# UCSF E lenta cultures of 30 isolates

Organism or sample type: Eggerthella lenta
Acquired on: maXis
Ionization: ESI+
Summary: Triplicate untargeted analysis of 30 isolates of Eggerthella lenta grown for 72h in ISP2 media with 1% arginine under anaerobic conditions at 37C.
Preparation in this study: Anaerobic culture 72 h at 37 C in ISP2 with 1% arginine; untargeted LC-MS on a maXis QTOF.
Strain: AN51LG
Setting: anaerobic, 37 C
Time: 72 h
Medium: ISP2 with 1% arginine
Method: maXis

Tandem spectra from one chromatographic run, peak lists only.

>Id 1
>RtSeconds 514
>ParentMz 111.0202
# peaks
106.0146   10.9%
101.0103   11.7%
100.0126   19.4%
98.0026   30.9%
97.0094   95.3%
89.0017   25.6%
88.0042   100.0%
83.9965   18.9%
79.9961   14.8%
78.9986   47.2%
//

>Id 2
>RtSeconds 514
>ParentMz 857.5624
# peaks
857.5608   100.0%
855.4742   4.6%
467.2725   4.1%
395.2063   4.6%
383.1630   4.3%
365.1082   3.9%
291.1589   4.2%
263.1660   4.0%
137.0564   6.2%
111.0791   4.3%
//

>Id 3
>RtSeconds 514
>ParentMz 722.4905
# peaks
685.4338   100.0%
664.4644   36.4%
663.4548   81.5%
607.3930   20.9%
496.2713   37.8%
495.2683   47.2%
439.2001   49.7%
383.1425   31.5%
327.0799   27.4%
179.0676   19.7%
//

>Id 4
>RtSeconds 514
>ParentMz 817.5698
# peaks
817.5738   100.0%
816.0546   45.9%
815.5729   57.8%
357.2710   48.2%
327.2489   83.5%
299.2576   66.1%
183.0632   47.7%
181.0844   36.2%
145.0491   38.5%
123.0404   55.0%
//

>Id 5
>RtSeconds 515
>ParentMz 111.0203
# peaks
109.0163   6.5%
106.0140   16.7%
100.0130   19.0%
98.0037   28.3%
97.0093   66.9%
89.0012   19.1%
88.0042   100.0%
83.9974   16.8%
79.9965   8.9%
78.9989   41.6%
//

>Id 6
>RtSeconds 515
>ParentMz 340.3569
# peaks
340.3558   100.0%
338.3408   18.6%
303.3061   12.6%
209.0768   9.3%
156.1384   14.5%
135.1173   11.5%
128.1094   9.9%
123.0368   9.9%
121.1003   12.7%
83.0843   18.5%
//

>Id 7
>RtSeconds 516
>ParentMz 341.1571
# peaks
341.1530   100.0%
339.1400   57.5%
256.2779   42.5%
193.0887   56.9%
167.0392   40.5%
157.0863   43.2%
137.0944   46.4%
126.0980   37.3%
113.0601   68.7%
97.0628   65.4%
//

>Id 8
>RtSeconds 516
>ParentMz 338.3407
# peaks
303.3142   100.0%
263.1378   67.3%
253.1072   63.4%
247.2486   59.4%
135.0817   80.2%
123.0780   85.1%
100.0752   82.2%
97.1002   81.2%
97.0657   54.5%
95.0865   55.5%
//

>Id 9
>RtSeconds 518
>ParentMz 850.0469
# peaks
808.9999   17.1%
808.0045   100.0%
675.9837   11.6%
319.9372   11.8%
299.2618   12.3%
285.2461   10.9%
227.9273   14.1%
195.0950   11.1%
137.0591   12.3%
123.0804   14.1%
//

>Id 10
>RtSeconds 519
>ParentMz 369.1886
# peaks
369.1896   100.0%
367.1943   25.9%
285.0102   28.1%
237.1073   22.7%
221.1157   23.9%
197.0815   26.4%
183.0665   28.4%
181.0870   34.7%
137.0583   27.3%
123.0418   48.6%
//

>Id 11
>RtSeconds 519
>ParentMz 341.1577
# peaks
341.1527   100.0%
339.1762   25.9%
265.1000   25.4%
181.0813   31.8%
172.1148   27.5%
161.1326   31.3%
123.0812   25.9%
111.0804   27.5%
96.0882   28.4%
81.0687   27.5%
//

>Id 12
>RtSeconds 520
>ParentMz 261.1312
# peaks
261.1321   100.0%
163.1447   9.0%
161.9665   8.8%
152.0857   9.7%
151.1469   7.8%
148.0706   10.9%
137.1056   9.7%
123.0431   10.7%
121.1085   11.2%
101.0577   8.3%
//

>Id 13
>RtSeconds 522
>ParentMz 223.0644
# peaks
223.0650   77.5%
210.0074   19.9%
209.0083   27.8%
208.0317   28.1%
207.0337   100.0%
200.9746   46.1%
191.0006   37.1%
167.0677   19.4%
164.1094   21.4%
138.9711   17.1%
//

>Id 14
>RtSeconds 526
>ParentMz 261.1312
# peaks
261.1318   100.0%
259.1577   5.5%
245.1639   5.4%
205.9785   5.2%
201.1211   5.7%
199.1406   5.2%
183.1153   6.1%
167.1075   5.4%
123.0841   9.6%
112.0886   6.1%
//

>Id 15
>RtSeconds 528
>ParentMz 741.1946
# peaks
429.0847   24.2%
415.0387   30.9%
359.0287   27.5%
299.0621   100.0%
281.0516   45.6%
239.0957   32.1%
191.0008   21.3%
149.0439   45.1%
147.0661   48.9%
123.0419   28.7%
//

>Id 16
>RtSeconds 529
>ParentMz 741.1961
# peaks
503.1100   26.6%
429.0900   39.7%
415.0362   24.1%
359.0291   36.8%
355.0685   28.4%
300.0615   30.5%
299.0633   100.0%
281.0501   60.5%
149.0447   33.6%
147.0663   36.3%
//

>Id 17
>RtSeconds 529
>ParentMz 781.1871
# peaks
781.1882   100.0%
694.0053   15.1%
373.1011   9.7%
372.1046   9.8%
300.0590   9.5%
299.0605   11.4%
281.0493   16.3%
225.0435   10.5%
223.0615   9.9%
181.0850   9.3%
//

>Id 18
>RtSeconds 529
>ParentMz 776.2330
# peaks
445.1270   45.5%
429.0896   39.0%
371.1023   100.0%
355.0677   95.4%
299.0607   53.5%
285.0130   40.7%
281.0540   77.0%
266.9987   39.6%
225.0433   41.9%
223.0665   63.3%
//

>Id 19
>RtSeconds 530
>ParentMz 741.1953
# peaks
503.1057   20.5%
429.0901   41.4%
415.0401   29.9%
359.0298   22.6%
355.0694   20.7%
299.0617   100.0%
282.0522   21.4%
281.0532   41.7%
225.0422   23.0%
149.0446   32.3%
//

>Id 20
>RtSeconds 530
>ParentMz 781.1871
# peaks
781.1860   100.0%
693.9865   39.6%
357.0683   24.6%
313.1648   26.6%
266.9995   24.9%
225.0385   29.5%
223.0624   25.8%
209.0768   26.3%
195.1065   23.5%
123.0420   39.4%
//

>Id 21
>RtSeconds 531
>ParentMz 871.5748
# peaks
871.5750   100.0%
629.3618   5.0%
475.2089   2.5%
459.2153   3.1%
405.1397   3.6%
255.1188   2.5%
237.1041   4.8%
197.0784   3.4%
123.0414   5.4%
111.0811   2.8%
//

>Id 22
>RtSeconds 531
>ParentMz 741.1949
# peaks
739.3834   31.0%
443.2246   30.6%
299.0641   78.6%
281.0510   34.2%
257.0601   27.4%
239.0934   29.2%
221.0824   27.0%
181.0843   39.1%
123.0417   100.0%
119.0833   28.1%
//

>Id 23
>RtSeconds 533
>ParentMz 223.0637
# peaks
223.0645   54.1%
207.0313   100.0%
201.9360   14.9%
200.9576   15.5%
194.0032   14.5%
191.0010   49.3%
163.1514   16.9%
153.9652   15.5%
123.0819   20.3%
107.0846   16.2%
//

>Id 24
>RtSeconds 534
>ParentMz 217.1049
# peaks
217.1051   100.0%
174.9577   5.3%
161.1289   5.6%
151.9395   5.3%
141.0935   6.0%
133.9358   6.6%
133.1025   5.7%
111.0831   5.7%
102.0889   6.3%
83.0834   5.5%
//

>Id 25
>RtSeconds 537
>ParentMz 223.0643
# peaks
210.0078   20.4%
209.0099   40.9%
208.0319   42.7%
207.0312   100.0%
200.9703   19.3%
191.0014   44.2%
177.0919   17.9%
137.9635   40.5%
111.0453   16.1%
102.9495   20.1%
//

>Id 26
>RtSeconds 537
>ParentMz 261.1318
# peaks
261.1316   100.0%
245.1559   6.2%
217.1099   5.0%
205.9710   6.7%
185.0803   7.9%
151.0386   10.3%
148.0609   9.7%
139.0615   7.3%
128.9888   6.9%
106.0739   7.9%
//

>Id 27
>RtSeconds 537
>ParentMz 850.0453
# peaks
850.0410   7.7%
809.0067   15.0%
808.0028   100.0%
675.9911   6.7%
431.9523   9.6%
271.1167   8.9%
245.9365   14.1%
209.0793   12.4%
181.0851   13.0%
123.0406   20.5%
//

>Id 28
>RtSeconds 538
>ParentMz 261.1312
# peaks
261.1292   100.0%
232.0296   15.1%
189.0636   12.5%
164.1016   13.8%
126.9752   13.8%
125.0574   14.2%
124.0820   17.6%
123.0824   24.7%
121.0633   15.9%
95.0865   16.3%
//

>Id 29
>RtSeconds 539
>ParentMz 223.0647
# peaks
223.0656   61.1%
207.0311   100.0%
200.9803   24.8%
191.0022   59.0%
179.1065   20.9%
141.9368   35.5%
113.0612   17.5%
95.0847   18.8%
95.0583   22.6%
81.0654   25.2%
//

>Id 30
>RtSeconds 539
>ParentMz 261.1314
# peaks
261.1349   100.0%
259.1438   7.6%
259.1105   8.0%
224.9212   8.7%
212.1340   9.0%
203.0643   7.8%
189.0928   8.5%
119.0842   7.6%
115.0757   8.0%
95.0895   7.4%
//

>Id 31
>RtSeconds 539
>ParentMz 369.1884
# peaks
369.1887   100.0%
355.0732   37.9%
237.1137   42.3%
195.0633   26.4%
183.0651   23.8%
176.9864   24.2%
127.0678   26.9%
123.0433   50.2%
111.0817   30.8%
109.0994   34.8%
//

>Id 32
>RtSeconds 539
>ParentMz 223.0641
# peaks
223.0606   49.7%
210.0211   13.0%
209.0031   19.0%
207.0323   95.1%
191.0011   100.0%
161.0993   13.7%
156.9813   25.0%
133.0140   19.0%
118.9910   13.0%
95.0843   12.3%
//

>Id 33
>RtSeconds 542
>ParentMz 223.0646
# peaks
223.0639   100.0%
209.0107   93.6%
208.0377   30.5%
207.0334   91.8%
205.2006   18.5%
200.9759   21.5%
190.9998   50.2%
186.9780   15.9%
91.0565   19.3%
85.9479   18.9%
//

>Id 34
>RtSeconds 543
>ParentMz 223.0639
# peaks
223.0638   77.1%
209.0133   30.2%
208.0338   40.6%
207.0345   55.9%
206.0461   18.0%
191.0000   100.0%
182.9630   32.4%
177.9613   19.4%
111.0777   18.5%
85.0983   19.8%
//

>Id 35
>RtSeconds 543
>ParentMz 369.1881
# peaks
369.1893   100.0%
367.1741   35.7%
355.0753   35.4%
295.1541   52.8%
266.9965   42.6%
237.1118   59.3%
209.0772   45.2%
137.0581   49.8%
123.0824   42.2%
123.0417   52.8%
//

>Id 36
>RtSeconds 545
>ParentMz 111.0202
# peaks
106.0158   10.9%
100.0131   12.7%
98.0015   21.9%
97.0099   63.9%
93.0024   9.3%
89.0020   21.3%
88.0041   100.0%
83.9968   9.9%
79.9969   9.2%
78.9991   43.3%
//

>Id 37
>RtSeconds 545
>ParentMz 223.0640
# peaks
223.0626   60.5%
209.0155   55.4%
208.0306   50.3%
207.0326   91.7%
200.9726   67.5%
190.9996   100.0%
160.9562   31.8%
143.0630   28.0%
141.9386   43.3%
109.0996   26.8%
//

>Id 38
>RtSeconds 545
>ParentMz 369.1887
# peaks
369.1892   100.0%
285.0055   44.7%
239.0951   36.7%
237.1098   44.7%
211.0959   65.3%
209.0774   41.7%
197.0770   38.2%
137.0582   38.2%
123.0798   76.4%
123.0424   60.8%
//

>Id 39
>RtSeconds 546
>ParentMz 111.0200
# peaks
106.0148   18.2%
100.0118   17.4%
98.9975   10.7%
98.0033   26.0%
97.0102   100.0%
93.0020   14.0%
89.0028   18.8%
88.0040   89.7%
83.9961   17.4%
78.9983   55.2%
//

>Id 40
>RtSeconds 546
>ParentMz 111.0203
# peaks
107.0132   7.3%
100.0132   4.3%
98.0024   27.3%
97.0095   54.2%
91.0072   9.0%
89.0020   14.9%
88.0044   100.0%
83.9965   20.6%
79.9963   8.4%
78.9992   32.6%
//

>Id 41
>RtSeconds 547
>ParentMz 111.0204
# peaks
106.0156   19.2%
101.0099   13.0%
100.0136   20.9%
98.0032   40.3%
97.0093   100.0%
89.0020   20.9%
88.0048   90.0%
83.9963   13.4%
79.9967   13.6%
78.9992   34.2%
//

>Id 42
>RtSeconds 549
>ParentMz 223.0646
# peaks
223.0656   80.0%
210.0116   26.9%
209.0098   54.3%
208.0374   60.0%
207.0357   100.0%
191.0016   39.4%
174.9901   26.3%
159.8013   29.2%
137.9657   31.4%
113.0594   29.2%
//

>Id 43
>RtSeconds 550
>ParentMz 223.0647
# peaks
209.0082   24.9%
208.0310   20.3%
207.0345   77.4%
200.9726   18.9%
191.0028   100.0%
183.0995   15.7%
179.1079   16.1%
127.1185   16.1%
111.0489   15.2%
84.9389   16.6%
//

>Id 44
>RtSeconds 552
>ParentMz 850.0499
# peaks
850.0515   8.2%
809.0025   25.7%
807.9997   100.0%
675.9793   9.4%
245.9369   14.8%
227.9243   8.4%
212.9200   8.3%
193.0849   8.0%
137.0570   9.1%
123.0432   16.7%
//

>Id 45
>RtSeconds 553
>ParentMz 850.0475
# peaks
850.0576   9.2%
847.4146   8.6%
809.0040   20.5%
807.9993   100.0%
675.9811   16.1%
319.9370   7.8%
227.9229   11.7%
211.0918   8.0%
125.0205   7.8%
123.0410   24.6%
//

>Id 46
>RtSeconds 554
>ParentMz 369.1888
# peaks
367.2083   47.9%
367.1703   83.0%
251.1212   42.4%
179.0743   30.4%
165.0890   32.3%
137.0576   100.0%
135.0766   30.0%
123.0807   41.5%
117.0683   30.0%
109.1015   56.7%
//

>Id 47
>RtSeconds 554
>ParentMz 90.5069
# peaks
89.0005   29.2%
88.0047   100.0%
79.9946   25.8%
78.9992   44.6%
//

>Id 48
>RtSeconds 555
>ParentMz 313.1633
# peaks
313.1596   100.0%
311.1487   40.2%
270.2733   21.7%
197.0794   24.1%
195.1081   23.0%
181.0861   46.0%
165.0923   28.2%
113.0621   30.6%
97.0650   37.5%
95.0848   25.8%
//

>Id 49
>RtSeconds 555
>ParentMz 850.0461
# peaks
850.0427   8.3%
808.9963   11.5%
808.0042   100.0%
675.9802   11.1%
655.9693   7.4%
359.9447   7.6%
245.9413   8.3%
212.9139   6.6%
207.0961   6.5%
193.0848   10.1%
//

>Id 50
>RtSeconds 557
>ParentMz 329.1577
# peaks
329.1599   100.0%
255.1194   46.4%
217.8863   17.6%
197.0808   23.8%
184.0696   15.2%
181.0847   16.9%
139.0739   21.4%
137.0528   14.8%
123.0396   34.3%
115.0742   23.1%
//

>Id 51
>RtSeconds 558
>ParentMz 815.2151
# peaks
357.0662   25.9%
356.0704   53.0%
355.0703   100.0%
299.0612   53.0%
285.0092   34.9%
281.0505   54.5%
266.9969   23.2%
239.0961   40.6%
221.0833   55.4%
149.0461   24.6%
//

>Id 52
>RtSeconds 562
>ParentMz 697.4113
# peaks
697.4125   100.0%
376.2949   6.5%
323.1425   8.8%
311.2922   8.7%
155.0683   10.7%
141.0935   7.3%
123.0119   12.9%
99.0445   13.7%
97.0645   10.2%
85.1010   10.4%
//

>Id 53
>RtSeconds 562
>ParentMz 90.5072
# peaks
88.0042   100.0%
83.9963   11.4%
80.4977   6.6%
79.0001   12.7%
//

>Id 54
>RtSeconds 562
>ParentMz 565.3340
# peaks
565.3347   100.0%
313.1676   7.2%
310.3131   9.1%
282.2732   7.2%
137.0616   10.3%
123.0820   11.3%
123.0425   10.4%
111.0409   8.0%
109.1037   8.2%
95.0842   8.2%
//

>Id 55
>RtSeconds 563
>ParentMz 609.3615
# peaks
609.3605   100.0%
607.3208   11.5%
329.1514   10.3%
193.0841   5.6%
165.0555   6.0%
155.1096   5.6%
137.0985   7.0%
123.0431   11.2%
109.0997   5.5%
81.0683   5.9%
//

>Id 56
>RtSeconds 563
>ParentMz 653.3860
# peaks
653.3846   100.0%
651.4610   3.8%
651.3388   4.2%
329.1494   4.7%
197.0807   3.7%
193.0846   3.3%
191.0716   4.2%
179.1043   3.3%
131.0705   5.3%
123.0400   7.5%
//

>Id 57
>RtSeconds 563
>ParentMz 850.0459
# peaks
850.0377   12.6%
809.0063   20.7%
808.0024   100.0%
675.9752   7.6%
655.9796   7.7%
563.9514   6.6%
267.1291   6.1%
197.0773   5.9%
123.1159   7.4%
123.0418   7.2%
//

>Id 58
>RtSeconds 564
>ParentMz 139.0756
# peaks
139.0771   100.0%
126.9652   6.1%
125.0643   8.8%
121.0994   13.8%
116.9725   14.1%
112.0497   11.1%
97.0628   8.8%
93.0670   6.8%
//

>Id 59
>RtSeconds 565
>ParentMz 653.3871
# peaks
653.3885   100.0%
651.3486   7.6%
403.1953   6.3%
381.1832   7.2%
351.1737   8.9%
329.1613   10.6%
209.0790   8.1%
181.0858   5.7%
123.0407   5.9%
83.0852   5.7%
//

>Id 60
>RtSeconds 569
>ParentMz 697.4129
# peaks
697.4120   100.0%
695.3399   7.0%
383.2037   5.5%
375.2939   6.0%
311.2921   6.2%
271.1149   5.7%
255.1176   6.0%
209.0853   5.3%
193.0844   7.0%
123.0406   9.5%
//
